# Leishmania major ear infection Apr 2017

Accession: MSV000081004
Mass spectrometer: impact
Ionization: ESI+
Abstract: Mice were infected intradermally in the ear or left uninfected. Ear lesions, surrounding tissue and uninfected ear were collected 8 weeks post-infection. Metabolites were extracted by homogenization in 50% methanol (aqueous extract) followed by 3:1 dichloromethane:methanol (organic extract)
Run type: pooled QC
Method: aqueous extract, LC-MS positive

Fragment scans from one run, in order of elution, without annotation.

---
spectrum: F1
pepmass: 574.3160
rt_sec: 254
masses: [79.0620,81.0777,86.1029,88.0469,91.0607,93.0761,95.0928,98.9906,105.0744,106.0557,107.0928,117.0739,119.0894,129.0731,131.0911,133.1060,155.0132,184.0795,387.2871,389.2725,389.3051,390.3092]
heights: [280,279,140,729,378,211,116,999,156,103,125,95,153,93,115,114,159,216,168,97,277,128]

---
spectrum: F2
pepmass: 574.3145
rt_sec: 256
masses: [79.0612,80.0652,81.0763,83.0934,88.0466,91.0593,93.0782,95.0929,98.9906,105.0755,107.0889,109.1117,116.9998,119.0927,131.0906,145.1039,146.1109,147.1227,337.2119,389.3060,390.3128,402.2959]
heights: [431,108,190,105,999,324,277,208,822,279,100,128,145,138,162,161,90,93,96,586,115,99]

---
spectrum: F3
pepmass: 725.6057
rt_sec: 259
masses: [79.0609,86.1023,98.9897,104.1131,105.0704,125.0065,127.0085,147.1320,184.0775,185.0802,186.0837,245.2233,342.9935,543.4948,685.4359,686.4391,703.4229,707.6036,722.9948,723.4737,723.6041,725.6050]
heights: [8,84,17,14,8,19,7,9,172,23,9,8,9,11,98,47,8,16,12,9,30,999]

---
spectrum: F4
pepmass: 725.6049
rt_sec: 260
masses: [81.0798,86.1035,87.0521,89.0597,98.9903,125.0061,181.1257,184.0782,185.0815,185.1328,186.0899,198.2335,239.1590,295.2220,368.1988,436.3517,520.2612,542.4854,685.4347,686.4393,723.5853,725.6041]
heights: [21,72,15,12,19,76,11,284,15,11,11,12,14,16,11,11,11,14,120,85,77,999]

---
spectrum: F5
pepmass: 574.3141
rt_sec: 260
masses: [79.0608,81.0772,88.0471,91.0609,93.0767,95.0929,98.9906,105.0498,105.0756,106.0579,116.9982,117.0761,119.0901,129.0643,146.1138,147.1222,173.0257,173.1366,184.0786,315.2765,389.3052,574.3154]
heights: [442,661,845,449,245,238,999,142,238,183,161,240,356,130,129,118,130,129,175,129,324,171]

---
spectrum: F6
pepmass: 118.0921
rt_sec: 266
masses: [76.9366,94.9478,95.9495,97.0235,103.9493,118.0924]
heights: [114,94,55,145,75,999]

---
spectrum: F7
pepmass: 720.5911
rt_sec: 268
masses: [86.1034,104.1145,125.0052,184.0776,185.0820]
heights: [239,35,147,999,70]

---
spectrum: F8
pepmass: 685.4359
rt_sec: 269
masses: [81.0786,82.0762,86.1027,93.0771,114.0345,121.1110,125.0066,154.9550,184.0786,185.0801,210.0382,224.0565,238.0469,240.9707,250.2543,251.2608,383.1379,440.2166,496.2793,571.4510,683.4487,685.4366]
heights: [50,82,116,57,45,63,84,54,366,58,51,45,47,45,68,49,58,50,67,45,129,999]

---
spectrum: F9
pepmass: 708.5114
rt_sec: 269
masses: [86.1025,104.1159,125.0050,184.0770,185.0786,251.0526,327.0822,383.1458,439.2029,440.2045,495.2674,496.2650,551.3328,552.3484,607.3918,608.3922,663.4617]
heights: [130,40,84,999,99,72,111,187,213,52,170,53,130,42,140,45,69]

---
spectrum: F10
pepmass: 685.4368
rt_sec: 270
masses: [86.1058,121.1041,125.0055,184.0803,184.9360,199.0534,243.0010,250.2592,258.9906,261.9252,327.0779,337.2046,363.1482,383.1352,384.1542,426.8288,441.2144,495.2589,496.2805,505.3342,683.4490,685.4389]
heights: [136,37,91,234,35,38,32,42,34,32,71,42,53,50,73,32,54,55,51,52,70,999]

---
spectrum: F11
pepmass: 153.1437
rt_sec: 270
masses: [96.0897,98.0892,107.0103,153.1407]
heights: [100,55,135,999]

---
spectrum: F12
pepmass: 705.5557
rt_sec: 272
masses: [86.1038,125.0058,184.0778,185.0807,439.2061,495.2745]
heights: [247,233,999,65,33,34]

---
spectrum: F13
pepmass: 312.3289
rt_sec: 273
masses: [95.0916,102.0971,102.9756,107.0704,116.1097,119.0692,136.9294,154.9920,160.0229,173.9262,174.9348,175.9279,184.9184,205.9521,208.9288,221.9016,239.9836,269.1942,270.2807,271.2859,312.3291]
heights: [104,118,78,75,55,52,64,46,84,55,46,58,81,58,35,107,87,64,121,75,999]

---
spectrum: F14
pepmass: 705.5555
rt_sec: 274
masses: [86.1032,104.1134,125.0057,184.0775,185.0803,495.2692]
heights: [237,31,212,999,64,30]

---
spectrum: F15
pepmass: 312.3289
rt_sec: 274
masses: [86.1020,88.0823,95.0921,97.0814,98.9878,100.0821,102.0971,108.0526,109.1082,140.9891,154.0790,174.9916,187.8911,196.0300,201.9578,208.1308,213.1175,215.0160,236.1211,253.1510,272.1526,312.3277]
heights: [127,297,80,109,80,98,188,72,69,123,87,87,105,116,72,130,90,76,87,72,80,999]

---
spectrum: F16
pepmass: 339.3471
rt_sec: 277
masses: [77.0461,79.0632,81.0770,83.0561,83.0915,84.0947,86.0682,91.0611,93.0749,95.0947,97.0724,100.0819,111.0879,112.9342,114.0964,121.1067,128.1109,142.1682,205.1992,303.3092,321.3238,339.3489]
heights: [288,288,999,244,521,206,461,315,733,423,516,244,223,179,277,217,293,228,250,326,277,565]

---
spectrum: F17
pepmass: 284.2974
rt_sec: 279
masses: [81.0795,82.0724,83.0584,84.0879,85.0895,86.0668,93.0767,95.0936,96.0885,122.1136,128.1140,130.1280,174.9125,184.9797,191.1964,198.1905,204.9908,217.9892,227.2515,228.9111,282.2801,284.2956]
heights: [63,29,32,315,37,37,30,75,47,31,29,30,30,51,41,30,29,32,43,40,43,999]

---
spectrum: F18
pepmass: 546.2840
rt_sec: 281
masses: [79.0627,81.0775,86.1024,88.0466,91.0630,93.0762,95.0932,98.9911,105.0504,105.0765,117.0777,133.1132,155.0152,184.0775,195.0036,339.2918,361.2763,374.2756,457.2368,459.2557,544.2613,546.2773]
heights: [548,279,252,650,690,566,283,999,486,225,270,230,181,424,314,367,645,305,252,323,314,579]

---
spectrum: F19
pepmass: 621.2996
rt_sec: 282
masses: [78.0261,79.0624,81.0771,83.0948,91.0599,93.0778,95.0912,98.9912,105.0533,119.0917,126.1084,133.1064,184.0761,185.1349,269.1969,269.2579,283.0203,331.9684,340.3642,361.2729,619.3019,619.3680]
heights: [193,999,618,183,574,579,331,974,218,549,163,524,440,356,252,163,415,198,237,777,366,237]

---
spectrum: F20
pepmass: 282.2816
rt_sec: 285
masses: [79.0618,81.0758,91.0639,93.0784,95.0935,97.0687,97.1045,107.0963,110.1004,112.1190,122.1065,123.1169,130.1275,133.1048,135.1235,150.0986,151.1177,172.1664,175.1013,265.2533,266.2784,282.2818]
heights: [999,771,457,785,671,528,642,428,342,357,428,400,685,371,414,342,342,385,342,699,599,657]

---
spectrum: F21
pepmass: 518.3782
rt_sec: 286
masses: [86.1054,98.9909,173.0396,183.0018,195.0001,197.0163,198.9959,201.0010,213.0100,214.9935,217.0103,229.0051,231.0036,232.9994,247.0137,249.0691,305.1359,337.2748,361.1938,362.1947,417.2581,473.3186]
heights: [235,250,160,122,220,477,180,132,652,419,132,593,124,231,480,999,478,162,621,190,354,176]

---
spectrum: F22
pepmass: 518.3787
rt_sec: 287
masses: [88.0470,98.9881,147.1217,179.0066,180.9863,183.0050,195.0016,197.0158,198.9958,210.9933,213.0101,214.0127,214.9907,217.0069,229.0038,231.0141,232.9950,247.0157,249.0738,305.1310,361.1932,417.2598]
heights: [246,311,182,213,176,171,307,625,508,245,999,245,435,196,629,164,175,498,606,629,692,245]

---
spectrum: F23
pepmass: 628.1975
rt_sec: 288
masses: [91.0642,92.0636,149.0520,167.0641,223.0666,225.0457,226.0458,267.0013,268.9824,281.0538,283.0325,285.0128,286.0107,287.0049,299.0652,300.0673,301.0594,303.0233,355.0714,356.0747,357.0739,359.0310]
heights: [619,122,71,224,177,999,318,96,123,69,235,459,109,74,604,123,126,63,285,99,70,125]

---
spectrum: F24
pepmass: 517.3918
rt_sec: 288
masses: [169.0400,179.0052,180.9891,195.0000,197.0170,198.9935,210.9958,213.0115,214.9895,215.0142,217.0047,229.0055,230.0007,231.0177,233.0047,247.0156,248.0115,249.0687,305.1284,361.1944,417.2578,517.3921]
heights: [158,228,277,425,780,325,166,999,523,221,202,759,136,143,226,586,175,219,189,484,192,270]

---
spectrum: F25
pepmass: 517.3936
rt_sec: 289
masses: [98.9906,173.0406,183.0009,194.9987,196.9806,197.0155,198.0157,199.9979,210.9989,213.0131,214.9909,215.0245,217.0031,229.0031,230.0071,231.0164,233.0017,247.0164,249.0662,305.1299,361.1947,517.3866]
heights: [161,238,286,326,210,999,300,191,425,705,399,157,413,721,250,207,264,659,165,246,246,177]

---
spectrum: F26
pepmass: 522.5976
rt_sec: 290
masses: [79.0602,81.0779,83.0929,85.1078,86.1041,88.0472,95.0940,96.0523,98.9904,107.0925,125.0046,184.0773,219.0083,248.0115,268.3009,270.3164,271.3238,337.2776,339.2911,340.2960,350.2651,522.5986]
heights: [11,15,22,23,15,40,16,11,107,9,9,33,9,9,11,37,9,27,36,18,10,999]

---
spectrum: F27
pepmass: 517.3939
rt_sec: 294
masses: [85.1111,88.0475,179.0119,180.9829,184.0787,195.0030,197.0158,198.0118,199.0028,213.0105,214.0107,214.9886,217.0030,229.0052,230.0024,231.0067,232.9991,233.9984,247.0148,295.1202,361.1933,517.3920]
heights: [113,132,157,339,132,176,740,105,255,913,190,999,125,800,211,155,332,192,861,159,130,295]

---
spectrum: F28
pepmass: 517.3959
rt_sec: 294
masses: [88.0450,98.9898,179.0075,180.9844,182.9983,184.0780,195.0010,196.9797,197.0185,198.9959,200.9876,210.9942,213.0088,214.9890,217.0063,229.0059,230.0023,231.0153,232.0182,233.0035,247.0135,517.3921]
heights: [175,181,191,413,222,185,475,257,794,419,171,337,954,629,218,999,204,271,138,426,602,275]

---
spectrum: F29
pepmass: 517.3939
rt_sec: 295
masses: [164.9922,179.0020,180.9852,182.9841,183.0019,195.0006,196.9917,197.0143,198.9933,199.9995,210.9974,213.0100,214.9927,217.0060,229.0033,230.0070,231.0159,232.0241,232.9971,233.0216,247.0159,248.9941]
heights: [180,232,271,142,174,361,241,835,395,189,374,999,492,289,893,198,298,135,370,187,368,108]

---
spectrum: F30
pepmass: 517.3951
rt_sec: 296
masses: [169.0390,179.0033,184.0759,195.0010,196.9758,197.0137,198.0137,198.9916,199.9958,210.9934,213.0111,214.0068,214.9904,217.0037,229.0057,230.0109,231.0184,232.9993,247.0157,248.0132,515.3504,517.3954]
heights: [215,215,224,298,342,830,252,733,204,280,999,398,643,314,756,224,389,559,696,206,187,345]

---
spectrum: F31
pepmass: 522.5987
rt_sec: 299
masses: [81.0764,85.1089,87.0519,88.0473,98.9906,184.0750,199.0006,199.0175,200.9917,212.9991,216.9855,218.9939,228.9952,231.0040,249.0108,270.3171,337.2755,339.2972,340.2925,352.2906,520.3228,522.5997]
heights: [67,51,24,115,35,113,44,55,24,24,27,26,30,44,36,34,60,95,24,27,24,999]

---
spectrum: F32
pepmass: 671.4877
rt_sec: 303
masses: [81.0766,84.0622,87.0512,95.0916,133.1084,163.1187,179.1729,196.9860,213.1157,229.0024,231.0143,247.0091,323.1351,333.2138,339.2300,343.1324,389.2267,507.4157,586.4008,655.5082,669.4689,671.4872]
heights: [310,138,215,431,155,168,142,159,142,198,202,190,146,500,172,134,237,190,168,185,177,999]

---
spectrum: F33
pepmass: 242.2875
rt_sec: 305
masses: [79.0288,94.9981,95.0111,97.0318,99.0163,100.9472,113.0204,115.0386,117.0250,117.0796,129.0530,130.0574,131.0272,145.0467,147.0453,159.0626,183.0635,218.8751,223.1577,224.1731,242.2852]
heights: [169,121,221,69,100,86,764,93,59,73,999,86,69,242,97,80,97,100,118,55,816]

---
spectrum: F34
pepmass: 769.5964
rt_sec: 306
masses: [81.0805,83.0897,85.1109,86.1035,87.0499,93.0771,95.0920,97.0709,107.0916,109.1074,121.1086,123.1245,125.0065,133.1056,184.0780,239.2388,264.2639,467.3719,573.4893,709.5172,767.5756,769.5961]
heights: [49,39,35,359,41,57,89,46,46,82,43,50,223,45,999,37,40,35,37,79,82,506]

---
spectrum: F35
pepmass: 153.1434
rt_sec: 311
masses: [96.0861,98.0847,106.0511,107.0169,109.0739,124.1176,136.0514,137.1147,153.1443]
heights: [142,47,36,51,30,30,51,47,999]

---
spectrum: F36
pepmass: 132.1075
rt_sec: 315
masses: [86.0884,86.1048,97.0164,97.1230,98.0189,99.0119,105.0752,106.0216,107.0185,115.0249,115.9711,116.0245,116.9779,117.9675,118.9746,119.9734,123.9693,126.9665]
heights: [61,337,999,98,159,264,58,561,328,89,254,86,196,205,141,58,55,178]

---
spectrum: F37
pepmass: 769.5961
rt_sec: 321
masses: [81.0775,83.0933,86.1045,95.0927,97.1062,109.1065,120.9726,125.0067,125.0534,126.0596,146.9850,184.0779,185.0806,379.2410,488.3487,489.3521,515.3447,576.4865,709.5154,710.5244,767.6102,769.5889]
heights: [283,103,190,98,86,157,53,110,56,47,93,999,194,55,68,84,48,47,74,105,47,885]

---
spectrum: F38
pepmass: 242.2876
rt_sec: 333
masses: [113.0226,114.1304,129.0519,131.0135,131.0509,133.0271,133.0831,145.0551,147.0419,190.0946,205.1178,212.1102,214.1361,223.1604,225.1341,242.2894]
heights: [194,79,748,123,88,119,141,145,194,114,84,75,92,101,84,999]

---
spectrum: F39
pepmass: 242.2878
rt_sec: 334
masses: [77.0122,79.0092,79.0299,111.0433,112.0399,113.0216,129.0537,145.0441,147.0434,149.0611,151.9980,164.0729,170.0475,207.1386,223.1642,227.1424,242.2859]
heights: [151,77,41,63,63,217,391,47,132,47,61,52,61,96,52,138,999]

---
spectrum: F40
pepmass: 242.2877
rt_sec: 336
masses: [85.1101,97.0194,111.0425,113.0207,115.0176,129.0321,129.0524,130.0408,131.0525,132.0847,133.0270,134.0742,134.1778,145.0533,147.0443,152.0110,182.0921,223.1675,224.1670,228.1422,240.2106,242.2871]
heights: [173,75,124,240,147,70,726,108,118,75,67,44,36,155,224,46,62,59,51,98,44,999]

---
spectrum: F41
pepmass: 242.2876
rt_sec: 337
masses: [85.1096,86.1167,94.0398,95.0018,100.0955,102.0265,111.0426,113.0293,115.0189,118.0373,129.0537,130.0334,131.0208,145.0141,145.0423,147.0448,148.0444,175.0440,207.1365,223.1725,225.1475,242.2892]
heights: [114,92,66,59,66,69,156,50,47,50,999,57,76,62,123,64,59,64,151,90,71,466]

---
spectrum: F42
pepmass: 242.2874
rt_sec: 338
masses: [76.0298,80.9879,85.1086,100.0285,100.1145,111.0427,113.0224,115.0221,116.0298,129.0275,129.0545,130.0556,131.0356,132.0522,133.0275,138.0568,145.0480,147.0290,168.0865,200.0855,223.1580,242.2879]
heights: [82,89,293,67,145,479,628,119,145,89,854,293,71,163,156,104,197,78,115,67,126,999]

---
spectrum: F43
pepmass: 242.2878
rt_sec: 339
masses: [79.0285,95.0108,111.0462,113.0227,115.0184,129.0533,131.0345,145.0487,147.0454,203.1132,223.1697,242.2894]
heights: [97,165,120,595,90,999,191,397,94,90,165,831]

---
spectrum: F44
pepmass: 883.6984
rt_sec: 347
masses: [79.0627,81.0774,83.0929,93.0765,94.0801,95.0910,97.1083,109.1064,121.1066,133.1059,135.1201,151.1169,277.2206,293.2128,333.2063,589.4882,795.6137,796.6212,879.6766,880.6707,881.6827,883.6924]
heights: [395,597,354,411,189,455,320,471,219,172,185,226,333,180,378,232,310,253,314,320,999,688]

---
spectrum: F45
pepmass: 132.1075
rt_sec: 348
masses: [85.0913,86.1041,88.0157,89.0083,90.9583,97.0157,98.0146,106.0222,107.0197,115.9679,116.9786,121.9725]
heights: [148,999,182,143,91,186,430,655,459,282,363,53]

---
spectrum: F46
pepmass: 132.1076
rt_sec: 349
masses: [74.9439,86.0850,86.1035,88.0125,97.0173,98.0136,99.0168,102.9619,106.0209,107.0180,115.9726,116.9766,117.9686,118.9732,121.9735]
heights: [65,181,999,108,824,360,108,86,572,393,89,126,92,138,80]

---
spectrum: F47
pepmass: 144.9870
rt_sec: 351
masses: [121.9720,123.9702,131.9673]
heights: [999,210,107]

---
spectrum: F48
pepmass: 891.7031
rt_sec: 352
masses: [79.0610,81.0771,83.0913,87.0529,91.0607,93.0770,95.0566,95.0925,99.0877,107.0911,121.1041,123.1213,135.1214,151.1140,291.1926,317.2087,318.2089,573.4844,609.4481,635.4687,889.6893,891.7033]
heights: [189,229,159,90,107,262,105,205,86,162,106,86,121,92,84,337,125,91,143,87,484,999]

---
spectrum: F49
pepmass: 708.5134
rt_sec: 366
masses: [86.1042,125.0074,147.1228,184.0765,185.0823,212.9802,251.0438,307.1112,327.0801,383.1384,384.1442,439.2044,440.2174,495.2652,496.2749,551.3275,552.3310,607.3895,608.3973,663.4533,664.4626,708.5117]
heights: [145,220,138,579,106,94,127,122,766,617,211,999,226,731,410,592,332,739,216,548,208,277]

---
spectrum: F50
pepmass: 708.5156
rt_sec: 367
masses: [86.1040,91.0604,125.0064,147.1236,184.0776,251.0478,257.0016,307.1107,327.0800,383.1416,384.1440,439.2051,440.2073,495.2680,496.2690,517.3918,551.3256,552.3358,607.3895,608.3929,663.4565,664.4544]
heights: [265,77,131,107,453,162,58,95,289,321,137,561,143,999,187,97,268,91,311,128,173,117]

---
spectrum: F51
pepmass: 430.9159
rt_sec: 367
masses: [90.9841,93.0755,99.0822,108.9938,113.0031,158.9676,191.1150,226.9562,302.8863,354.8166,416.2437,428.2950,429.2777]
heights: [999,128,168,106,88,97,93,300,93,62,106,66,168]

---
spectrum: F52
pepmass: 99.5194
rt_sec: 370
masses: [79.0053,84.0038,87.0149,88.0114,90.9545,95.0525,97.0181,97.0512,98.0164]
heights: [229,104,185,205,116,120,999,104,237]

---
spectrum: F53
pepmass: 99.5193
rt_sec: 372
masses: [74.9462,88.0121,92.9569,93.9627,97.0163,98.0098]
heights: [78,264,61,61,999,52]

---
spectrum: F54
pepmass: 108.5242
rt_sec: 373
masses: [79.0077,80.0046,88.0119,92.8661,93.0217,97.0166,97.0507,101.9527,102.9584,106.0222]
heights: [155,130,114,93,121,653,90,65,74,999]

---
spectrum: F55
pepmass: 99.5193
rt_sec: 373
masses: [74.9432,79.0085,84.9520,85.0071,88.0107,92.9545,97.0163,97.9930,98.0146]
heights: [40,125,56,60,223,75,999,54,175]

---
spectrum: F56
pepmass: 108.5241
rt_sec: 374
masses: [74.9450,78.9675,79.0041,84.0095,88.0070,92.9540,93.0153,94.9461,97.0160,98.0129,102.9648,105.0122,106.0217,107.0148]
heights: [48,131,63,367,89,142,89,66,989,99,144,33,999,58]

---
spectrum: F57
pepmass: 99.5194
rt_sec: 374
masses: [74.9456,88.0113,89.0094,90.9506,92.9267,92.9560,96.9452,97.0171,98.0135]
heights: [69,321,53,46,34,159,37,999,109]

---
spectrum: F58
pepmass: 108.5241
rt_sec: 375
masses: [84.0095,88.0113,89.0078,94.9510,96.0210,97.0164,98.0164,98.9079,99.0035,101.0015,102.9663,104.9589,106.0219,106.9725]
heights: [535,295,90,42,54,922,118,67,154,83,112,99,999,80]

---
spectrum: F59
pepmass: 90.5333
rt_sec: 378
masses: [77.0246,79.0274,80.0050,84.9526,86.0245,87.0975,88.0125,88.0328,89.0062]
heights: [270,287,279,164,524,262,516,999,139]

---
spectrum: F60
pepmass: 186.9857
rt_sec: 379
masses: [84.0489,84.9586,94.9660,98.0697,102.9658,102.9787,104.9556,116.9772,117.9863,118.9737,119.9816,120.9688,121.9877,122.9557,129.9798,130.9674,133.9680,136.9820,141.9889,163.9725,171.9855,179.9747]
heights: [84,53,81,81,59,81,66,247,153,999,328,62,78,72,56,100,100,153,69,165,115,87]

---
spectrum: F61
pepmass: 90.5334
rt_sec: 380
masses: [79.0211,83.0295,84.9551,88.0118,88.0305,89.0106]
heights: [539,301,380,951,999,349]

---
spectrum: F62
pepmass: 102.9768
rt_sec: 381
masses: [74.9855,77.0253,79.0128,79.0251,80.0417,84.9668,85.9039,86.0300,88.0101,88.0306,89.0342,97.0356,99.0313]
heights: [52,152,78,142,66,39,31,150,74,999,99,882,58]

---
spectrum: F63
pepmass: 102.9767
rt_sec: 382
masses: [77.0223,79.0273,84.9689,88.0310,92.0057,97.0148,97.0348]
heights: [88,91,41,999,42,30,461]
